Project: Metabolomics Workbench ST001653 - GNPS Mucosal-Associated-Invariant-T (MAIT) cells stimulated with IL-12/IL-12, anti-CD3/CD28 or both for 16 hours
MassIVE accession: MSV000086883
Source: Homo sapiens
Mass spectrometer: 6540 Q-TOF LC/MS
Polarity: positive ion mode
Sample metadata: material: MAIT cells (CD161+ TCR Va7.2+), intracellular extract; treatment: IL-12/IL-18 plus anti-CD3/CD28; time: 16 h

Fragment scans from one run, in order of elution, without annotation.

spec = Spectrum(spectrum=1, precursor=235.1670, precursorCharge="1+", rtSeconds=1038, x=[84.958, 84.980, 91.053, 98.916, 98.941, 121.097, 125.060, 136.932, 166.095, 166.132, 194.129, 228.855], int=[70, 4, 16, 50, 6, 68, 29, 100, 57, 7, 70, 13])

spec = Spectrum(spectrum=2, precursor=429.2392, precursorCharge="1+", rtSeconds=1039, x=[82.944, 90.975, 112.969, 132.053, 132.102, 133.034, 133.065, 134.068, 156.946, 158.963, 158.986, 207.000, 209.047, 226.947, 227.788, 230.146, 247.937, 280.125, 281.743, 300.125, 327.175, 329.371, 337.204, 363.257, 395.366, 403.208, 404.725, 412.275], int=[39, 100, 6, 45, 4, 5, 69, 19, 11, 36, 7, 16, 19, 8, 5, 29, 4, 40, 4, 15, 23, 6, 4, 12, 4, 25, 8, 14])

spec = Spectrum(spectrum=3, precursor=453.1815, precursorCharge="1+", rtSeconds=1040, x=[100.077, 107.086, 123.039, 153.038, 155.921, 250.916, 263.122, 294.126, 301.099, 316.216, 316.870, 319.115, 321.812, 325.138, 327.927, 338.161, 353.090, 379.204, 380.247, 386.185, 394.262, 405.832, 410.236, 414.505, 416.808, 437.732, 440.536, 453.188], int=[10, 6, 2, 8, 1, 4, 5, 2, 1, 2, 2, 7, 6, 3, 1, 1, 2, 3, 5, 4, 3, 2, 2, 3, 4, 8, 1, 100])

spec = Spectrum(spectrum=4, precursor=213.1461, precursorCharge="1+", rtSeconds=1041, x=[69.069, 71.085, 81.069, 81.109, 84.959, 84.984, 135.870, 136.006, 140.916, 140.948, 169.086, 177.003, 183.089, 183.151], int=[7, 54, 100, 6, 54, 6, 56, 35, 51, 5, 37, 25, 87, 4])

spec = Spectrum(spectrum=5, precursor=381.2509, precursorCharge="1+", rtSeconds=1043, x=[67.015, 94.038, 97.100, 123.041, 124.117, 142.027, 144.022, 182.893, 213.034, 240.234, 240.299, 241.232, 256.994, 259.104, 262.179, 267.977, 313.260, 323.170, 323.243, 324.249, 325.246, 335.141, 338.224, 366.211, 381.253], int=[20, 5, 7, 6, 13, 24, 8, 13, 11, 100, 4, 5, 4, 13, 5, 4, 5, 4, 36, 10, 11, 5, 5, 4, 66])

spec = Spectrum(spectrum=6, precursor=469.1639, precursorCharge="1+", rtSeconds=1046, x=[111.003, 111.120, 133.065, 139.036, 229.978, 239.091, 245.980, 251.175, 297.118, 298.861, 347.115, 356.155, 372.861, 391.243, 395.268, 397.254, 399.266, 400.212, 409.191, 420.941, 452.293], int=[51, 21, 100, 68, 15, 89, 69, 100, 69, 35, 21, 19, 22, 100, 20, 28, 37, 56, 52, 17, 54])

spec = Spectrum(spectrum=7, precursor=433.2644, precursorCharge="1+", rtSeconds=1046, x=[90.976, 94.040, 126.054, 136.051, 158.962, 217.085, 220.097, 221.971, 240.231, 249.149, 258.067, 262.213, 297.149, 307.065, 307.269, 308.274, 331.136, 332.009, 332.253, 356.158, 357.824, 361.216, 363.179, 363.303, 364.105, 365.277, 366.280, 428.020], int=[29, 10, 3, 16, 14, 16, 11, 4, 17, 6, 4, 16, 9, 6, 43, 36, 8, 4, 4, 8, 4, 6, 17, 8, 5, 100, 34, 6])

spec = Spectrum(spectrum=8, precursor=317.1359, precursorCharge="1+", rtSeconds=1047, x=[96.010, 104.964, 175.909, 221.112, 221.178, 241.917, 248.145, 248.894, 256.263, 256.741, 267.183], int=[28, 98, 27, 90, 5, 100, 31, 44, 95, 11, 9])

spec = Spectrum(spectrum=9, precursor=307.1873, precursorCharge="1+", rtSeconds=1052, x=[80.949, 83.085, 90.975, 91.010, 93.068, 102.126, 123.041, 123.073, 181.798, 181.830, 182.084, 184.170, 188.072, 191.117, 209.185, 213.052, 213.105, 213.131, 261.146, 275.155, 277.256, 278.117, 279.117, 301.989, 307.187], int=[5, 29, 72, 6, 64, 32, 78, 6, 14, 3, 25, 25, 21, 8, 29, 100, 9, 6, 7, 55, 11, 20, 25, 37, 40])

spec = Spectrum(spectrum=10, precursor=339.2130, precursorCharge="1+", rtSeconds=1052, x=[60.079, 89.059, 90.974, 145.085, 155.141, 155.175, 186.219, 200.193, 207.099, 235.199, 240.226, 253.888, 274.172, 274.203, 287.203, 292.306, 299.161, 307.184, 307.254, 308.190, 309.162, 309.197, 323.296], int=[45, 25, 25, 34, 63, 9, 52, 7, 12, 25, 18, 16, 21, 5, 7, 18, 10, 100, 5, 6, 18, 16, 8])

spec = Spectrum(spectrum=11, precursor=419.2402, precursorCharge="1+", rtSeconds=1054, x=[67.055, 80.949, 123.040, 130.158, 158.964, 164.918, 168.134, 222.123, 279.133, 299.083, 311.142, 316.872, 332.139, 335.145, 361.856, 365.154, 389.232, 419.239], int=[3, 1, 3, 1, 1, 1, 4, 2, 1, 1, 2, 1, 1, 1, 2, 1, 1, 100])

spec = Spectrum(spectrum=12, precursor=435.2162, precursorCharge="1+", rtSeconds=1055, x=[82.943, 85.029, 115.072, 119.080, 221.013, 239.122, 259.128, 309.274, 309.865, 323.138, 329.086, 331.115, 333.205, 337.140, 337.746, 354.334, 363.194, 363.219, 369.128, 375.244, 379.171, 379.331, 401.150, 403.245, 405.218, 417.189, 431.984, 432.369], int=[15, 100, 19, 25, 40, 17, 71, 28, 38, 24, 29, 36, 23, 17, 53, 15, 26, 20, 20, 30, 59, 43, 20, 38, 84, 36, 18, 70])

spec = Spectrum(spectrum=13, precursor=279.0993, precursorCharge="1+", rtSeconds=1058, x=[69.069, 82.944, 87.043, 99.043, 105.954, 105.987, 129.984, 147.869, 159.114, 159.155, 164.924, 176.845, 189.088, 207.097, 209.076, 234.182, 237.043, 238.047, 262.049], int=[25, 100, 75, 59, 28, 4, 31, 5, 66, 4, 57, 4, 55, 28, 35, 24, 14, 52, 42])

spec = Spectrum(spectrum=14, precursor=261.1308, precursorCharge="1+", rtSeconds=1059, x=[79.055, 89.057, 89.086, 124.960, 151.954, 177.163, 190.023, 201.204, 204.234, 232.135, 232.192, 261.130], int=[10, 12, 1, 2, 3, 9, 3, 6, 2, 3, 1, 100])

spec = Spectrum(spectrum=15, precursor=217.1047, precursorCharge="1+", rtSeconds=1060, x=[81.103, 82.945, 82.962, 91.055, 94.980, 127.004, 144.093, 144.145, 155.068, 164.111, 175.938, 176.120, 177.074, 217.103], int=[8, 38, 9, 50, 39, 48, 100, 5, 17, 11, 7, 18, 10, 96])

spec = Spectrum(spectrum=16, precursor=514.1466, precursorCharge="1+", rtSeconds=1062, x=[73.029, 82.943, 146.999, 184.883, 213.108, 242.924, 251.177, 258.086, 275.056, 279.720, 309.860, 310.816, 323.094, 327.144, 378.093, 387.984, 438.136, 439.142, 439.810, 445.276, 468.153, 468.202, 469.154, 471.150, 497.290], int=[5, 4, 4, 4, 8, 20, 5, 5, 4, 5, 8, 3, 6, 3, 5, 4, 6, 5, 19, 6, 100, 15, 33, 3, 4])

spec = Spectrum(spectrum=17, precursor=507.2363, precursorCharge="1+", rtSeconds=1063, x=[60.081, 123.041, 125.061, 141.145, 158.961, 207.058, 207.095, 285.128, 302.836, 314.795, 319.187, 324.096, 324.837, 337.073, 356.204, 361.006, 372.156, 379.409, 380.995, 382.148, 421.061, 446.371, 450.515, 452.326, 461.114, 464.501, 489.093, 507.238], int=[45, 10, 25, 11, 12, 28, 31, 9, 16, 12, 5, 14, 6, 31, 26, 39, 6, 6, 5, 7, 17, 9, 7, 7, 7, 7, 5, 100])

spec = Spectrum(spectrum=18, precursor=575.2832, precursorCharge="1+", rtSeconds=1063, x=[80.947, 97.982, 107.044, 135.831, 184.889, 204.066, 226.949, 244.286, 304.849, 320.156, 323.147, 325.163, 327.963, 350.223, 362.194, 371.154, 372.842, 388.170, 390.134, 390.302, 440.280, 441.057, 444.987, 481.005, 484.148, 519.182, 541.241, 575.281], int=[10, 6, 8, 3, 9, 4, 5, 2, 5, 13, 6, 2, 3, 4, 15, 2, 6, 4, 4, 3, 4, 7, 2, 16, 4, 5, 3, 100])

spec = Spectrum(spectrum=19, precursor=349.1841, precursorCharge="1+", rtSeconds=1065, x=[85.101, 90.976, 105.066, 151.112, 159.080, 165.087, 168.819, 182.922, 204.111, 215.090, 220.079, 236.889, 236.957, 241.273, 257.864, 274.125, 281.267, 291.158, 291.205, 307.158, 319.152, 320.277, 332.292, 349.181], int=[5, 19, 11, 9, 5, 6, 2, 8, 4, 5, 5, 19, 1, 6, 3, 6, 1, 11, 1, 9, 8, 1, 7, 100])

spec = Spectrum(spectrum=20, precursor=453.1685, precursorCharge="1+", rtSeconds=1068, x=[123.040, 387.153, 453.168], int=[1, 1, 100])

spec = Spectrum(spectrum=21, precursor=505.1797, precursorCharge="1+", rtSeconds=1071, x=[60.081, 72.078, 80.948, 225.010, 236.961, 246.054, 281.104, 307.145, 322.887, 339.874, 357.200, 360.696, 371.087, 387.215, 392.770, 436.231, 437.191, 437.409, 438.193, 438.465, 438.873, 439.201, 453.990, 486.278, 505.172], int=[16, 4, 11, 4, 8, 10, 9, 4, 6, 8, 9, 9, 9, 4, 5, 5, 100, 4, 45, 3, 7, 5, 7, 5, 7])

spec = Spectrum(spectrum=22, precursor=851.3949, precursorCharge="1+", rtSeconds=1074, x=[124.117, 218.917, 226.948, 242.924, 281.986, 318.872, 437.192, 438.195, 446.803, 496.312, 580.816, 582.772, 619.825, 716.788, 773.716], int=[3, 10, 8, 8, 4, 3, 100, 21, 4, 11, 5, 5, 6, 4, 3])

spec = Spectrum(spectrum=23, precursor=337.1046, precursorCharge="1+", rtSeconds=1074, x=[99.081, 122.075, 127.110, 138.049, 155.141, 157.109, 158.104, 212.819, 266.091, 266.140, 287.081, 305.169, 307.125, 307.188, 307.263, 311.160, 322.252], int=[35, 8, 21, 36, 100, 11, 34, 25, 58, 4, 7, 11, 11, 86, 4, 57, 10])

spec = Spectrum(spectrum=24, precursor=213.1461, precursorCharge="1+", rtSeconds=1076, x=[81.959, 82.000, 84.957, 95.085, 95.112, 154.975, 155.010, 156.134, 213.146], int=[41, 3, 28, 100, 13, 40, 4, 4, 59])

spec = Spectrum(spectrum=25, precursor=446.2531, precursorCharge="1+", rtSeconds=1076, x=[71.049, 103.075, 106.946, 119.085, 129.986, 148.926, 149.130, 178.096, 184.885, 197.891, 218.955, 234.820, 281.128, 282.147, 294.105, 314.800, 322.033, 323.776, 336.179, 344.221, 351.767, 368.239, 378.175, 381.201, 381.245, 403.286, 406.169, 429.101], int=[7, 27, 9, 100, 15, 25, 6, 14, 36, 16, 22, 5, 27, 40, 23, 19, 4, 5, 32, 8, 3, 7, 28, 20, 4, 7, 7, 17])

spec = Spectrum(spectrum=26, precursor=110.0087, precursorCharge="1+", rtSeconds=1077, x=[69.045, 69.075, 78.993, 79.899, 83.059, 97.954, 101.075], int=[100, 7, 41, 13, 12, 5, 3])

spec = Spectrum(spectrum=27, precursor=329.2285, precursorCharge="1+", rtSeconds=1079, x=[72.947, 76.999, 122.953, 129.987, 169.010, 222.897, 222.948, 239.871, 246.052, 255.075, 268.272, 276.199, 308.824, 329.228], int=[1, 3, 1, 10, 3, 10, 1, 4, 11, 1, 1, 2, 1, 100])

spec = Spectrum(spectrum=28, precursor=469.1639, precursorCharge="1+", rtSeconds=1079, x=[80.948, 85.997, 86.016, 89.065, 90.976, 103.077, 111.002, 123.039, 158.966, 171.139, 171.196, 235.126, 251.126, 265.962, 268.814, 311.268, 322.327, 347.992, 349.125, 366.786, 375.784, 396.072, 410.365, 435.173, 439.225, 439.815, 452.314, 469.165], int=[46, 36, 6, 6, 100, 11, 26, 36, 17, 86, 8, 10, 36, 29, 13, 7, 7, 9, 45, 13, 29, 13, 9, 22, 23, 17, 7, 33])

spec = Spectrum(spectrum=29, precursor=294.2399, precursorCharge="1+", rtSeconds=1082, x=[62.981, 83.083, 83.114, 90.977, 107.965, 111.039, 125.060, 170.928, 170.978, 171.005, 195.062, 201.880, 221.173, 223.144, 223.183, 246.182, 278.758, 279.151, 294.240], int=[34, 18, 1, 36, 5, 10, 19, 32, 2, 2, 4, 13, 13, 27, 3, 17, 5, 22, 100])

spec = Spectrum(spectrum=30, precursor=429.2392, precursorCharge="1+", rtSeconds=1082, x=[62.922, 80.947, 90.977, 91.016, 91.122, 98.915, 135.079, 159.081, 165.094, 166.092, 185.885, 195.099, 200.986, 207.123, 226.950, 258.047, 263.721, 283.150, 311.157, 318.939, 374.127, 385.233, 402.231], int=[4, 12, 100, 5, 7, 16, 27, 10, 20, 22, 9, 21, 4, 24, 12, 9, 4, 15, 9, 5, 9, 17, 5])

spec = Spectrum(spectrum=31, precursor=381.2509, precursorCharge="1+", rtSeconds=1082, x=[62.980, 63.012, 90.979, 91.086, 158.046, 158.966, 174.013, 221.116, 247.861, 268.261, 269.139, 315.190, 323.179, 338.167, 338.247, 351.249, 356.163, 365.184], int=[57, 4, 50, 7, 18, 50, 29, 31, 26, 20, 37, 16, 30, 100, 7, 57, 25, 32])

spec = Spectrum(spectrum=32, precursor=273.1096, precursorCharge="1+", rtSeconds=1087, x=[71.046, 90.977, 97.029, 115.893, 139.135, 139.171, 155.899, 164.066, 171.103, 171.145, 229.155], int=[34, 19, 61, 24, 100, 8, 18, 29, 36, 4, 16])

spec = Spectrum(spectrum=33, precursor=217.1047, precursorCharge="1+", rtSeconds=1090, x=[90.978, 91.003, 91.029, 113.884, 143.076, 195.879, 200.198], int=[100, 6, 5, 17, 68, 11, 45])

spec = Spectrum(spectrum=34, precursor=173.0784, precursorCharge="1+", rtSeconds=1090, x=[83.974, 84.004, 84.027, 94.080, 101.938, 101.958, 104.049, 133.926, 146.085, 148.115, 160.018], int=[100, 5, 7, 51, 50, 13, 67, 94, 53, 51, 20])

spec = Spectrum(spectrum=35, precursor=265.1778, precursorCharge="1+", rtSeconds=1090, x=[84.961, 85.998, 92.962, 123.106, 125.006, 129.987, 151.073, 153.019, 156.883, 164.931, 169.217, 176.083, 197.084, 235.168, 235.214, 239.154, 244.264, 249.001], int=[78, 92, 74, 22, 55, 78, 79, 54, 14, 31, 15, 44, 16, 100, 11, 10, 27, 4])

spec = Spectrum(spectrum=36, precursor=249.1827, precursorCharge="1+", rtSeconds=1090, x=[64.978, 90.975, 91.003, 91.016, 109.062, 114.905, 145.099, 149.023, 149.061, 155.086, 167.990, 168.042, 193.119, 233.149], int=[100, 67, 6, 4, 42, 45, 34, 81, 6, 5, 76, 5, 44, 29])

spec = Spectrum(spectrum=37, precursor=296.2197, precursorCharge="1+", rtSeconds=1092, x=[71.084, 76.997, 80.947, 80.974, 90.976, 133.065, 134.071, 136.033, 151.106, 172.113, 199.057, 199.116, 214.241, 223.144, 248.204, 296.220], int=[26, 43, 84, 8, 73, 22, 89, 8, 15, 16, 93, 4, 71, 25, 32, 100])

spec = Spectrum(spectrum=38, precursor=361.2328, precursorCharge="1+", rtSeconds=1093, x=[90.977, 91.017, 123.063, 136.059, 158.962, 159.015, 183.172, 208.106, 209.074, 214.896, 243.026, 268.998, 295.241, 307.267, 315.194, 327.337, 329.223, 331.171, 343.221, 361.231], int=[100, 5, 26, 22, 52, 3, 11, 4, 18, 11, 6, 9, 9, 11, 4, 3, 11, 9, 4, 33])

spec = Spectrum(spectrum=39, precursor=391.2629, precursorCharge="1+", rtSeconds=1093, x=[71.085, 80.948, 82.943, 149.023, 155.067, 177.088, 177.957, 200.862, 214.915, 217.207, 234.175, 246.863, 254.891, 261.148, 278.120, 279.156, 333.237, 335.304, 343.217, 344.186, 346.267, 347.220, 357.206, 359.222, 361.238, 373.659, 375.290, 377.038], int=[59, 45, 29, 71, 18, 60, 8, 15, 14, 8, 6, 7, 27, 20, 11, 9, 37, 9, 36, 8, 18, 40, 32, 22, 100, 34, 6, 9])

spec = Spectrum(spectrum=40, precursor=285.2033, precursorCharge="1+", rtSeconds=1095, x=[62.981, 73.087, 93.070, 93.099, 114.003, 141.062, 150.057, 164.878, 166.809, 173.211, 187.175, 204.886, 226.217, 227.216, 253.103, 253.151, 271.245, 271.272, 285.203], int=[10, 14, 9, 1, 1, 3, 2, 4, 1, 7, 1, 3, 5, 6, 13, 1, 5, 1, 100])

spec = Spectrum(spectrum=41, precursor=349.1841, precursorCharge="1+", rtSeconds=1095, x=[72.035, 80.948, 83.937, 95.047, 129.988, 159.892, 160.131, 160.163, 199.034, 207.173, 214.815, 214.855, 220.863, 235.124, 252.068, 287.855, 287.939, 287.972, 291.153, 291.217, 301.092, 301.134, 317.202, 319.151, 327.312, 328.219, 349.184], int=[1, 7, 5, 6, 2, 8, 7, 1, 3, 1, 6, 1, 1, 2, 1, 1, 5, 1, 7, 1, 5, 1, 4, 8, 2, 4, 100])

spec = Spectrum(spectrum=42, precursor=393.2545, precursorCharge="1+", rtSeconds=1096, x=[69.033, 69.066, 71.087, 93.072, 111.003, 125.095, 199.996, 245.850, 261.056, 261.298, 265.141, 274.995, 280.117, 280.984, 325.276, 337.786, 357.199, 361.234, 361.823, 361.971, 362.235, 363.060, 365.174, 380.128, 388.126, 393.256], int=[65, 6, 23, 25, 27, 6, 14, 20, 13, 7, 29, 29, 6, 6, 4, 5, 10, 100, 40, 6, 28, 7, 4, 34, 14, 57])

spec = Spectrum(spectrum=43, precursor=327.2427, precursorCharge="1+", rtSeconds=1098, x=[85.996, 91.051, 102.092, 130.047, 165.051, 165.119, 199.057, 208.101, 209.121, 223.093, 223.154, 240.837, 250.257, 250.298, 253.246, 263.961, 327.243], int=[33, 28, 30, 24, 55, 3, 26, 3, 10, 27, 2, 14, 35, 5, 10, 12, 100])

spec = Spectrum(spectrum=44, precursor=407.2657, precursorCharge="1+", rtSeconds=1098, x=[90.976, 91.003, 111.044, 126.050, 127.053, 135.003, 140.960, 155.904, 184.887, 223.066, 237.171, 252.907, 262.222, 289.176, 306.239, 307.018, 341.215, 342.174, 343.218, 347.212, 349.230, 349.289, 375.217, 375.253, 375.735, 378.210, 379.253, 389.268], int=[100, 6, 41, 20, 25, 34, 23, 8, 22, 12, 6, 21, 32, 36, 24, 11, 8, 15, 11, 10, 16, 7, 9, 59, 12, 9, 25, 21])

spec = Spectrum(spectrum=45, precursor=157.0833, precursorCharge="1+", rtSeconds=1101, x=[72.938, 72.985, 73.108, 84.960, 85.068, 85.118, 88.015, 103.945, 112.926, 123.117, 123.154], int=[26, 100, 11, 29, 69, 3, 43, 9, 35, 55, 3])

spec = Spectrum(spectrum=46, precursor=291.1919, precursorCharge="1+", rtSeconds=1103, x=[81.054, 90.977, 91.015, 120.937, 154.185, 160.135, 160.181, 220.140, 251.102, 275.156, 291.192], int=[27, 74, 9, 16, 27, 100, 5, 14, 26, 19, 37])

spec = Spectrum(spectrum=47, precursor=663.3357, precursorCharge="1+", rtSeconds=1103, x=[196.055, 216.919, 243.176, 271.807, 288.050, 289.201, 304.935, 323.220, 372.102, 389.065, 400.490, 402.818, 413.264, 413.359, 458.836, 459.132, 460.854, 463.418, 519.745, 526.965, 527.130, 528.749, 619.057, 619.105, 619.489, 620.201, 620.872, 663.333], int=[3, 5, 1, 7, 6, 2, 1, 3, 6, 8, 3, 12, 18, 1, 12, 9, 4, 1, 9, 10, 5, 4, 8, 2, 2, 5, 2, 100])

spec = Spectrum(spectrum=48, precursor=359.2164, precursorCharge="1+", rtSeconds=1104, x=[81.068, 93.069, 111.004, 116.051, 116.089, 123.082, 123.115, 132.101, 132.143, 151.073, 187.242, 203.026, 212.090, 212.115, 212.135, 228.814, 247.036, 258.824, 267.147, 293.196, 308.274, 316.043, 340.324, 343.225, 344.004, 344.153, 359.213], int=[49, 28, 34, 100, 12, 71, 8, 13, 3, 25, 6, 20, 42, 4, 3, 24, 49, 11, 29, 14, 47, 12, 4, 18, 4, 7, 85])

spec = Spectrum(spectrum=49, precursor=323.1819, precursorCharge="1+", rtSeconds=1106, x=[69.068, 78.040, 97.097, 124.989, 128.060, 129.067, 130.114, 131.083, 131.116, 133.082, 173.073, 200.041, 208.101, 209.114, 219.134, 244.095, 270.917, 279.197, 279.272, 293.168, 303.934, 323.179], int=[17, 4, 3, 9, 22, 34, 6, 16, 3, 6, 4, 5, 6, 9, 8, 3, 21, 10, 15, 28, 2, 100])

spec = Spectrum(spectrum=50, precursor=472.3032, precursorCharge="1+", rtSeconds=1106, x=[64.976, 80.024, 90.975, 133.978, 148.900, 164.079, 201.862, 205.008, 268.885, 268.949, 269.875, 271.831, 298.151, 300.216, 302.167, 304.222, 313.272, 357.799, 368.330, 388.771, 404.736, 411.304, 427.256, 429.227, 429.251, 454.205, 456.881, 472.303], int=[10, 15, 19, 7, 2, 9, 22, 27, 17, 4, 5, 10, 15, 7, 7, 16, 3, 12, 5, 8, 14, 13, 10, 7, 3, 5, 2, 100])

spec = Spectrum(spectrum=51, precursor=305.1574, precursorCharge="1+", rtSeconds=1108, x=[84.959, 88.065, 89.058, 90.976, 125.949, 170.994, 207.064, 246.128, 247.105, 260.933, 272.175, 272.218, 274.218, 274.246, 276.171, 277.188, 305.157], int=[11, 3, 3, 5, 1, 7, 2, 2, 3, 1, 5, 1, 3, 1, 1, 3, 100])
